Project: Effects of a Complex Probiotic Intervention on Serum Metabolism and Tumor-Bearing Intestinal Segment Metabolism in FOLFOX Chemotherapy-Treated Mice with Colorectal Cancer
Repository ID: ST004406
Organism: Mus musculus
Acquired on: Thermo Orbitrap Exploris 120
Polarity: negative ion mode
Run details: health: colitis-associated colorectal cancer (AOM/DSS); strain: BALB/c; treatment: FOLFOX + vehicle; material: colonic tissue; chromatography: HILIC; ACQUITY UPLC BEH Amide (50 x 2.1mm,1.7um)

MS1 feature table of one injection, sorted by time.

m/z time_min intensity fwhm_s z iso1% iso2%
548.764 4.02 2.3e5 3 - - -
198.927 4.02 2.3e5 3 - - -
466.772 4.02 2.0e5 3 - - -
368.805 4.02 2.0e5 4 - - -
217.908 4.02 1.9e5 4 - - -
218.913 4.02 1.9e5 4 - - -
332.846 4.02 1.7e5 3 - - -
436.823 4.02 1.6e5 3 - - -
414.836 4.02 1.5e5 3 - - -
220.938 4.02 1.5e5 4 - - -
125.900 4.02 1.4e5 150 - - -
261.834 4.02 1.2e5 3 - - -
196.910 4.02 1.2e5 4 - - -
178.912 4.02 1.1e5 3 - - -
79.957 4.02 1.1e5 4 - - -
197.921 4.02 1.1e5 3 - - -
280.889 4.02 9.0e4 3 - - -
468.766 4.02 7.5e4 3 - - -
196.885 4.03 7.9e5 4 - - -
156.926 4.03 3.9e5 4 - - -
354.827 4.03 3.4e5 4 - - -
554.774 4.03 3.2e5 3 - - -
586.720 4.03 1.9e5 3 - - -
668.710 4.03 1.6e5 3 - - -
534.784 4.03 1.3e5 3 - - -
550.759 4.03 1.1e5 3 - - -
251.866 4.03 1.1e5 3 - - -
437.289 4.03 8.0e4 81 - - -
238.890 4.05 6.1e5 3 - - -
158.993 4.05 4.5e5 12 - - -
118.942 4.05 4.1e5 6 - - -
178.962 4.05 3.7e5 7 - - -
176.933 4.05 3.7e5 4 - - -
218.944 4.05 3.5e5 3 - - -
358.839 4.05 3.1e5 3 - - -
253.913 4.05 2.7e5 3 - - -
254.864 4.05 2.6e5 3 - - -
178.950 4.05 1.9e5 6 - - -
328.885 4.05 1.5e5 5 - - -
283.255 4.05 7.6e4 31 - - -
200.944 4.06 6.5e5 4 - - -
313.003 4.06 5.3e5 10 - - -
312.854 4.06 5.2e5 4 - - -
270.924 4.06 5.0e5 2 - - -
269.942 4.06 4.4e5 68 - - -
196.894 4.06 4.0e5 3 - - -
210.910 4.06 4.0e5 2 - - -
181.937 4.06 3.9e5 4 - - -
310.853 4.06 3.9e5 2 - - -
177.003 4.06 3.8e5 4 - - -
309.855 4.06 3.5e5 3 - - -
282.947 4.06 3.2e5 4 - - -
306.856 4.06 3.0e5 2 - - -
260.872 4.06 3.0e5 6 - - -
226.995 4.06 2.7e5 5 - - -
242.936 4.06 2.7e5 2 - - -
216.918 4.06 2.7e5 8 - - -
288.887 4.06 2.7e5 2 - - -
314.945 4.06 2.6e5 2 - - -
298.921 4.06 2.6e5 4 - - -
208.937 4.06 2.5e5 3 - - -
337.033 4.06 2.3e5 2 - - -
311.855 4.06 2.2e5 2 - - -
372.969 4.06 2.2e5 3 - - -
312.985 4.06 2.1e5 49 - - -
200.980 4.06 1.9e5 3 - - -
271.938 4.06 1.9e5 67 - - -
308.854 4.06 1.9e5 3 - - -
392.922 4.06 1.6e5 2 - - -
350.881 4.06 1.5e5 3 - - -
260.953 4.06 1.4e5 7 - - -
313.949 4.06 1.4e5 2 - - -
230.934 4.06 1.3e5 4 - - -
266.957 4.06 1.2e5 2 - - -
234.871 4.06 1.1e5 4 - - -
189.051 4.06 1.1e5 3 - - -
404.044 4.06 1.0e5 10 - - -
301.896 4.06 9.9e4 5 - - -
272.935 4.06 9.5e4 63 - - -
314.895 4.06 8.0e4 4 - - -
242.872 4.06 7.7e4 4 - - -
342.955 4.06 7.6e4 3 - - -
207.014 4.06 7.2e4 3 - - -
197.911 4.06 6.7e4 4 - - -
132.030 4.07 9.5e5 12 1 4 -
272.882 4.07 7.1e5 27 - - -
236.987 4.07 3.6e5 7 - - -
153.990 4.07 3.5e5 4 - - -
314.964 4.07 3.3e5 4 - - -
147.029 4.07 2.2e5 83 - - -
266.939 4.07 1.8e5 3 - - -
273.882 4.07 1.6e5 27 - - -
188.962 4.07 1.4e5 4 - - -
238.900 4.07 1.2e5 5 - - -
305.044 4.07 1.1e5 20 - - -
290.954 4.07 9.2e4 10 - - -
235.991 4.07 8.7e4 10 - - -
85.029 4.08 7.8e5 4 - - -
111.008 4.08 6.9e5 4 - - -
306.075 4.08 3.3e5 65 - - -
276.930 4.08 1.8e5 26 - - -
296.972 4.08 1.0e5 5 - - -
325.034 4.09 6.6e5 3 - - -
346.055 4.09 3.9e5 6 1 13 -
192.988 4.09 1.8e5 6 - - -
258.985 4.09 1.4e5 7 - - -
131.046 4.09 8.6e4 10 - - -
312.946 4.09 8.0e4 6 - - -
152.059 4.09 7.3e4 12 - - -
168.990 4.11 4.5e5 7 - - -
322.044 4.11 3.4e5 6 1 12 -
287.016 4.11 2.6e5 5 - - -
274.056 4.11 1.5e5 4 - - -
250.993 4.11 1.0e5 6 - - -
246.980 4.11 8.5e4 17 - - -
99.006 4.12 4.4e5 30 - - -
613.138 4.12 2.6e5 3 - - -
171.006 4.12 2.4e5 7 - - -
136.964 4.12 2.2e5 3 - - -
154.975 4.12 1.8e5 4 - - -
181.009 4.12 9.6e4 25 - - -
303.082 4.13 1.5e5 3 - - -
356.170 4.13 9.7e4 23 - - -
463.009 4.13 7.7e4 22 - - -
210.991 4.14 2.4e5 3 - - -
216.135 4.14 1.4e5 5 - - -
566.122 4.14 1.3e5 4 - - -
138.980 4.16 5.4e5 7 - - -
329.029 4.16 2.3e5 4 - - -
311.014 4.16 1.9e5 10 - - -
299.005 4.16 1.9e5 27 - - -
323.028 4.16 1.7e5 6 - - -
313.988 4.16 1.1e5 10 - - -
242.007 4.16 8.3e4 4 - - -
443.139 4.16 8.2e4 4 - - -
246.061 4.17 2.2e5 3 - - -
604.208 4.17 2.2e5 6 1 25 -
211.000 4.17 8.5e4 7 - - -
362.049 4.17 8.4e4 5 - - -
174.992 4.17 7.9e4 19 - - -
607.182 4.17 7.8e4 6 - - -
340.988 4.17 6.8e4 10 - - -
219.977 4.18 1.2e5 36 - - -
226.011 4.18 9.8e4 8 - - -
236.023 4.18 8.3e4 4 - - -
220.983 4.18 8.0e4 9 - - -
232.129 4.18 7.8e4 5 - - -
337.081 4.19 7.7e5 4 1 10 -
300.048 4.19 7.1e5 8 - - -
143.991 4.19 4.0e5 25 - - -
175.024 4.19 3.1e5 5 - - -
445.052 4.19 2.0e5 4 - - -
359.063 4.19 1.9e5 4 - - -
131.998 4.19 1.1e5 28 - - -
382.051 4.19 1.1e5 7 - - -
192.972 4.19 7.9e4 24 - - -
162.939 4.19 7.4e4 24 - - -
354.060 4.21 4.3e5 3 - - -
283.028 4.21 2.4e5 27 1 20 15
223.019 4.21 1.9e5 27 - - -
244.022 4.21 1.4e5 7 - - -
274.975 4.21 1.2e5 22 - - -
376.042 4.21 1.1e5 3 - - -
154.036 4.21 1.0e5 23 - - -
652.079 4.21 9.0e4 3 - - -
302.146 4.21 8.1e4 6 - - -
232.924 4.21 7.6e4 28 - - -
278.928 4.21 7.2e4 26 - - -
334.984 4.21 6.7e4 21 - - -
365.030 4.22 1.3e5 26 - - -
369.020 4.22 1.1e5 6 - - -
347.039 4.23 4.4e5 7 1 15 -
254.014 4.23 4.4e5 22 1 9 -
146.045 4.23 1.9e5 20 - - -
170.978 4.23 1.4e5 27 - - -
305.022 4.23 1.3e5 24 - - -
199.001 4.23 1.1e5 10 - - -
274.032 4.23 7.1e4 12 - - -
273.156 4.23 6.7e4 7 - - -
154.947 4.24 2.5e5 27 - - -
170.991 4.24 1.4e5 26 - - -
381.007 4.24 1.2e5 26 - - -
190.035 4.24 1.1e5 7 - - -
278.000 4.24 9.4e4 19 - - -
243.061 4.24 9.0e4 4 - - -
237.950 4.24 7.9e4 22 - - -
235.953 4.26 9.2e5 22 - - -
313.930 4.26 2.5e5 20 - - -
236.952 4.26 1.4e5 22 - - -
211.970 4.26 1.2e5 37 - - -
261.072 4.27 4.7e5 4 - - -
132.995 4.27 4.5e5 29 - - -
651.095 4.27 1.4e5 3 - - -
247.989 4.27 1.3e5 25 - - -
212.969 4.27 8.6e4 30 - - -
625.159 4.27 7.4e4 9 - - -
275.088 4.28 9.8e5 4 1 12 -
217.002 4.28 9.5e5 68 1 9 -
173.965 4.28 6.6e5 27 - - -
330.995 4.28 6.4e5 35 - - -
